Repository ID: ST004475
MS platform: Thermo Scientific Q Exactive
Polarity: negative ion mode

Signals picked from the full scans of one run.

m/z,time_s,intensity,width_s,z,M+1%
130.135,195,5.3e5,10,1,7
130.135,196,5.0e5,4,1,8
130.040,197,5.3e5,2,-,-
155.002,198,2.5e6,91,-,-
255.233,198,1.6e6,134,-,-
283.264,199,8.7e5,112,1,18
325.184,199,3.8e5,57,-,-
130.040,200,4.1e5,2,1,7
126.905,200,6.9e5,74,-,-
116.929,204,6.2e5,54,-,-
130.135,206,4.5e5,5,-,-
73.029,207,6.3e5,93,-,-
148.044,208,1.5e6,15,1,6
148.044,210,1.4e6,17,-,-
160.935,211,6.0e5,65,-,-
130.040,212,3.9e5,5,-,-
251.071,215,6.4e5,40,1,10
79.957,225,4.0e5,8,-,-
79.957,230,9.9e5,5,-,-
271.004,231,9.2e5,26,1,4
249.022,231,7.4e5,10,1,4
124.007,231,4.6e7,13,1,0
125.011,231,1.0e6,13,-,-
182.989,231,7.1e5,181,-,-
206.010,231,4.6e5,61,-,-
188.056,231,4.1e5,48,1,9
125.007,231,3.8e5,13,-,-
180.067,232,2.9e6,33,1,10
122.976,233,4.7e5,19,-,-
123.963,236,4.4e5,5,-,-
123.963,237,3.9e5,5,-,-
225.015,258,5.3e5,25,1,8
105.017,260,1.1e6,110,-,-
104.021,261,5.4e5,70,-,-
119.976,263,3.3e6,28,-,-
124.052,263,3.9e5,8,-,-
208.985,265,4.1e5,49,-,-
116.072,265,2.5e7,13,1,0
146.966,265,1.5e6,47,-,-
117.075,265,1.4e6,13,1,2
126.905,265,6.7e5,17,-,-
145.051,265,4.9e5,48,1,7
124.052,265,4.6e5,8,-,-
79.957,266,8.0e5,16,-,-
119.017,266,7.8e5,12,1,4
179.038,266,4.2e5,12,1,7
123.963,266,4.4e5,8,-,-
134.866,266,3.9e5,47,-,-
146.908,269,4.4e5,83,-,-
237.091,282,6.7e5,30,1,8
126.905,285,4.3e5,2,-,-
125.900,287,7.6e5,13,-,-
180.924,296,6.2e5,65,-,-
126.905,297,4.1e5,4,-,-
125.900,306,2.1e6,6,-,-
92.034,308,1.9e6,35,-,-
118.041,308,1.3e6,36,-,-
123.049,308,8.9e5,33,-,-
378.149,308,5.3e5,9,-,-
185.076,309,7.5e6,35,1,0
248.072,309,5.8e6,39,-,-
74.024,309,1.2e6,34,-,-
149.055,309,6.5e5,35,-,-
379.146,310,2.3e6,9,-,-
136.863,310,9.0e5,23,-,-
221.053,312,4.0e6,9,-,-
132.868,312,3.6e6,47,-,-
245.097,312,2.5e6,34,-,-
223.050,312,1.3e6,9,-,-
167.066,312,9.0e5,33,-,-
105.038,312,8.1e5,35,-,-
127.897,312,7.9e5,27,-,-
123.902,312,5.4e6,27,1,2
134.866,312,3.7e6,25,-,-
116.973,312,4.6e5,13,-,-
86.000,313,1.7e6,173,-,-
140.964,318,3.7e5,3,-,-
105.990,320,1.8e6,104,-,-
136.863,320,7.0e5,5,-,-
141.071,321,4.1e5,4,-,-
140.963,322,4.1e5,5,-,-
223.020,323,6.0e5,63,-,-
201.025,325,1.1e6,41,1,6
140.964,326,3.9e5,2,-,-
155.874,327,6.6e5,62,-,-
142.020,327,1.5e6,92,-,-
136.863,329,6.8e5,8,-,-
140.963,329,4.1e5,7,1,5
117.019,330,3.5e6,20,1,4
217.003,330,2.7e6,41,1,7
133.014,330,8.7e5,8,-,-
129.056,330,6.6e5,197,-,-
119.035,330,6.5e5,61,1,7
281.108,331,2.7e6,2,1,13
126.905,331,8.4e5,33,-,-
251.097,331,3.8e5,2,-,-
263.097,332,1.2e7,2,1,12
147.068,332,2.8e6,2,1,8
233.087,332,1.3e6,2,1,12
147.947,332,1.3e6,3,1,3
103.957,332,3.8e5,5,-,-
143.970,333,5.7e5,3,-,-
132.946,334,6.9e5,9,-,-
116.072,334,6.1e5,5,-,-
156.991,335,4.0e8,8,1,5
352.945,335,2.8e7,6,1,8
254.968,335,2.0e7,6,1,6
450.922,335,1.2e7,5,1,10
548.898,335,3.9e6,5,1,12
142.975,335,1.9e6,9,1,3
646.876,335,1.3e6,5,1,20
532.924,335,5.8e5,8,1,15
143.970,335,5.5e5,2,-,-
356.941,335,4.6e5,6,1,12
744.853,335,4.3e5,5,1,23
506.888,335,3.8e5,7,-,-
310.934,335,6.6e5,7,1,8
336.971,336,2.7e6,9,-,-
434.948,336,1.5e6,9,-,-
408.911,336,8.1e5,6,1,9
156.928,337,4.1e6,7,1,5
156.928,340,2.2e6,5,-,-
130.087,340,8.3e5,10,1,8
141.071,340,3.9e5,4,-,-
216.028,341,9.6e5,4,1,6
200.054,341,3.8e5,4,-,-
147.947,342,1.3e6,8,1,3
108.013,342,4.4e5,6,-,-
103.957,342,4.2e5,8,-,-
113.061,342,3.9e5,5,-,-
118.051,342,3.6e6,7,-,-
83.025,342,2.5e6,5,1,3
157.055,342,4.4e5,3,-,-
116.072,343,5.0e5,12,-,-
140.963,343,3.9e5,5,-,-
126.905,343,9.7e5,3,-,-
182.988,343,5.7e5,9,-,-
123.902,344,2.5e6,3,-,-
105.990,344,1.6e6,6,-,-
86.000,344,1.4e6,5,-,-
115.040,344,9.3e5,13,-,-
125.900,344,8.8e5,3,-,-
125.899,344,5.6e5,3,-,-
112.986,344,5.5e5,6,-,-
119.035,344,5.5e5,12,-,-
132.868,344,4.9e5,2,-,-
105.017,344,4.6e5,4,-,-
146.966,345,5.9e5,2,-,-
320.997,346,4.9e6,3,1,7
238.994,346,2.5e6,3,1,7
143.991,346,1.6e6,4,-,-
119.017,346,1.4e6,3,-,-
179.038,346,9.7e5,3,1,5
116.973,346,6.1e5,2,-,-
99.007,346,4.1e5,4,-,-
403.000,346,4.3e6,3,1,9
200.054,346,2.9e6,3,-,-
485.003,346,2.5e6,3,-,-
649.009,346,8.4e5,3,1,26
299.006,346,3.8e5,3,-,-
567.006,347,1.4e6,4,-,-
141.070,347,9.7e6,3,1,5
127.001,347,3.4e6,19,1,6
127.997,347,1.9e6,17,-,-
116.973,347,1.4e6,16,-,-
223.126,347,1.4e6,16,1,5
731.012,347,5.9e5,4,-,-
304.856,347,4.5e5,3,-,-
813.016,347,4.3e5,3,-,-
222.915,347,4.3e5,3,-,-
140.964,348,2.5e6,3,1,7
362.982,348,3.9e5,8,-,-
307.027,349,3.6e6,15,-,-
305.192,349,1.6e6,15,-,-
387.268,349,1.2e6,15,1,8
291.007,349,1.0e6,13,-,-
961.548,349,9.8e5,7,1,9
373.010,349,8.0e5,13,1,11
209.004,349,6.4e5,16,-,-
469.352,349,6.1e5,14,-,-
118.970,349,5.5e5,8,-,-
891.024,349,5.0e5,7,-,-
619.020,349,4.2e5,4,-,-
537.016,349,3.9e5,5,-,-
469.029,350,1.1e8,12,1,13
551.032,350,7.0e7,11,1,15
633.035,350,4.5e7,11,1,17
388.029,350,2.0e7,12,-,-
141.072,350,3.8e6,5,-,-
468.702,350,8.0e5,3,-,-
961.046,350,4.4e6,7,1,32
797.543,350,1.4e6,7,1,11
141.033,350,6.8e5,7,-,-
715.540,350,6.6e5,8,-,-
550.617,350,4.4e5,10,-,-
879.044,351,9.4e6,8,1,21
225.024,351,2.3e6,16,-,-
756.040,351,2.2e6,7,2,50
674.036,351,9.0e5,6,2,47
305.023,351,2.4e8,15,1,9
387.026,351,1.9e8,12,-,-
715.038,351,3.1e7,9,1,18
797.041,351,1.6e7,8,1,20
389.030,351,3.8e6,11,-,-
838.043,351,2.8e6,7,2,51
920.045,351,2.2e6,7,2,57
386.782,351,1.4e6,11,1,6
879.545,351,1.4e6,7,2,146
468.703,351,7.3e5,7,1,11
455.014,351,6.4e5,10,-,-
850.023,351,5.1e5,13,2,66
932.025,351,3.8e5,7,-,-
387.275,352,5.3e5,7,-,-
308.031,352,5.0e5,12,-,-
141.017,353,8.7e8,21,-,-
223.020,353,1.7e8,17,1,7
809.022,353,5.1e5,15,-,-
390.034,354,4.3e5,13,-,-
738.999,355,9.5e5,18,1,19
768.020,355,6.7e5,13,-,-
141.966,355,4.5e5,14,-,-
99.006,355,4.1e5,9,-,-
143.021,356,7.8e6,21,1,4
686.017,356,6.3e5,11,-,-
645.016,356,4.9e5,6,-,-
142.020,357,3.8e7,21,-,-
140.964,357,8.5e6,3,-,-
140.965,357,2.1e6,3,-,-
446.063,357,7.5e5,15,-,-
492.990,357,7.1e5,21,1,21
427.018,357,1.4e6,16,-,-
656.996,357,1.1e6,14,1,22
821.002,357,7.6e5,18,-,-
903.005,357,6.9e5,17,1,30
985.007,357,6.3e5,16,1,26
727.019,357,5.5e5,15,2,62
528.066,357,4.4e5,12,-,-
99.006,357,4.4e5,2,-,-
143.991,358,1.1e6,2,-,-
119.017,359,7.9e5,6,-,-
364.060,359,7.1e5,15,-,-
141.070,360,9.4e6,4,-,-
156.991,360,8.4e5,7,-,-
282.057,360,7.8e5,16,-,-
509.021,360,7.4e5,20,1,18
410.987,360,6.6e5,21,-,-
99.006,360,5.0e5,3,-,-
463.012,360,3.8e5,9,-,-
263.012,360,1.7e6,16,1,8
200.054,361,3.6e6,16,1,7
345.015,361,2.8e6,16,1,10
574.993,361,1.1e6,14,-,-
386.785,361,4.5e5,5,-,-
141.071,361,8.5e6,3,-,-
181.009,361,1.0e6,14,-,-
222.914,361,9.0e5,3,-,-
304.854,361,8.6e5,3,1,6
389.291,361,4.1e5,32,1,40
138.988,362,5.4e5,29,-,-
140.963,362,8.4e6,6,1,5
305.193,362,6.9e5,3,-,-
141.071,363,7.0e6,3,-,-
245.043,364,3.7e5,7,-,-
141.071,365,6.1e6,3,1,4
83.025,365,7.6e5,6,-,-
89.024,365,6.6e5,12,-,-
74.024,365,5.4e5,6,-,-
140.964,366,4.2e6,4,1,5
299.006,366,5.5e5,21,1,12
390.001,368,4.7e5,11,-,-
119.017,368,2.6e6,8,-,-
179.038,368,1.6e6,9,-,-
156.028,368,1.3e6,6,1,3
126.905,368,8.3e5,5,-,-
99.006,368,7.0e5,9,-,-
113.061,368,4.1e5,8,-,-
225.994,368,3.9e5,6,-,-
155.071,368,3.8e5,9,1,13
143.991,369,3.9e6,7,1,2
118.051,369,2.7e6,17,1,5
227.065,369,9.5e5,4,1,8
114.936,369,4.1e5,5,-,-
203.029,369,1.2e6,3,-,-
230.039,369,4.0e5,7,-,-
279.092,370,5.1e5,5,1,13
147.946,370,1.2e6,31,-,-
149.945,370,5.2e5,32,-,-
126.905,371,1.3e6,6,-,-
156.991,373,2.0e6,31,-,-
146.966,373,7.4e6,7,-,-
125.899,373,8.6e5,3,-,-
114.936,374,1.1e6,6,-,-
74.024,374,1.0e6,17,-,-
104.021,374,4.7e5,6,-,-
140.963,375,1.6e6,8,-,-
141.071,376,1.2e6,2,-,-
105.017,376,9.5e5,20,-,-
140.963,376,1.1e6,2,-,-
104.021,376,4.5e5,13,-,-
114.936,377,1.3e6,3,-,-
141.070,378,1.3e6,5,1,4
141.071,380,9.2e5,4,-,-
114.936,381,1.4e6,26,1,3
86.000,381,1.2e6,67,-,-
201.025,381,1.1e6,28,-,-
140.963,381,9.7e5,6,-,-
217.003,382,3.3e6,27,1,7
87.009,382,4.9e5,161,-,-
127.051,382,3.8e5,17,1,6
145.062,383,4.8e6,18,1,6
171.958,384,9.1e5,31,1,5
195.051,384,3.5e6,10,1,6
145.051,386,4.9e5,13,1,8
173.956,386,3.8e5,37,-,-
140.963,386,8.1e5,2,-,-
146.908,387,1.2e6,27,1,2
98.025,387,6.7e5,24,-,-
141.070,388,7.5e5,5,-,-
140.963,388,6.9e5,5,-,-
123.902,388,1.2e7,35,1,1
133.014,388,1.1e7,20,1,5
127.897,388,1.7e6,35,1,1
155.874,388,7.2e5,5,-,-
128.035,388,5.1e5,22,-,-
136.863,389,4.4e5,59,-,-
132.868,390,1.6e6,60,-,-
134.865,390,7.9e5,62,-,-
221.800,390,4.3e5,14,-,-
104.035,391,2.3e6,25,-,-
146.046,391,1.5e6,14,1,7
223.798,391,4.9e5,9,-,-
212.835,393,3.9e5,17,-,-
145.014,394,3.4e6,6,1,5
101.024,394,9.5e5,8,1,4
141.071,396,4.2e5,3,-,-
306.077,397,4.3e6,14,1,11
328.058,397,4.0e5,14,1,9
140.964,397,3.8e5,6,-,-
141.071,402,4.1e5,4,-,-
115.004,403,3.1e6,7,1,5
71.014,403,3.8e5,7,-,-
182.989,404,5.3e5,563,-,-
140.963,404,4.4e5,4,-,-
242.080,406,7.2e5,15,1,7
316.117,407,1.9e6,16,1,10
174.088,408,8.1e5,20,1,7
131.083,411,1.0e6,20,1,6
251.071,414,1.4e6,7,1,8
141.070,414,3.8e5,5,-,-
140.963,419,3.8e5,4,1,5
141.071,420,3.8e5,5,-,-
214.049,423,2.1e6,18,-,-
131.035,423,3.9e5,50,-,-
188.056,424,2.5e6,7,1,8
401.130,429,8.9e5,21,1,16
73.029,430,9.0e5,22,1,4
117.020,431,7.6e6,7,1,4
179.056,431,7.3e5,21,-,-
140.963,431,3.9e5,16,-,-
239.077,432,4.9e5,20,1,9
147.030,435,7.0e5,11,-,-
103.004,444,7.6e5,60,1,4
102.056,448,6.4e5,11,-,-
146.046,449,5.2e6,11,1,6
128.035,449,7.5e5,13,1,6
98.025,450,1.6e6,15,1,5
96.960,455,1.9e6,18,-,-
328.058,456,9.3e5,18,1,9
306.077,456,1.2e7,15,1,11
133.014,457,4.3e7,14,1,5
115.004,457,2.6e6,13,1,4
132.965,459,5.3e5,5,1,5
132.965,461,4.4e5,7,1,6
114.936,465,5.5e5,5,-,-
132.030,465,1.3e6,25,1,5
114.936,475,6.1e5,64,-,-
171.958,492,5.8e5,60,-,-
125.900,494,5.1e6,68,-,-
173.009,500,3.9e5,9,-,-
134.865,501,3.8e5,55,-,-
132.868,504,6.9e5,53,-,-
96.960,504,6.4e6,7,-,-
147.947,506,6.9e5,62,-,-
110.985,507,4.4e5,11,-,-
346.056,514,7.6e5,9,1,10
382.550,515,8.9e5,6,1,4
606.074,517,4.0e5,7,1,19
333.059,522,5.1e5,6,1,8
662.102,523,1.1e6,7,1,21
125.900,535,1.7e6,3,-,-
173.009,535,7.5e5,7,1,7
99.926,535,6.8e5,34,-,-
143.916,535,5.4e5,32,-,-
565.048,537,6.7e5,6,1,16
116.929,545,2.4e6,27,-,-
134.895,545,5.6e5,19,-,-
158.939,545,9.6e5,34,-,-
275.125,545,4.6e5,6,1,12
194.906,548,6.9e5,21,-,-
160.936,548,5.3e5,36,-,-
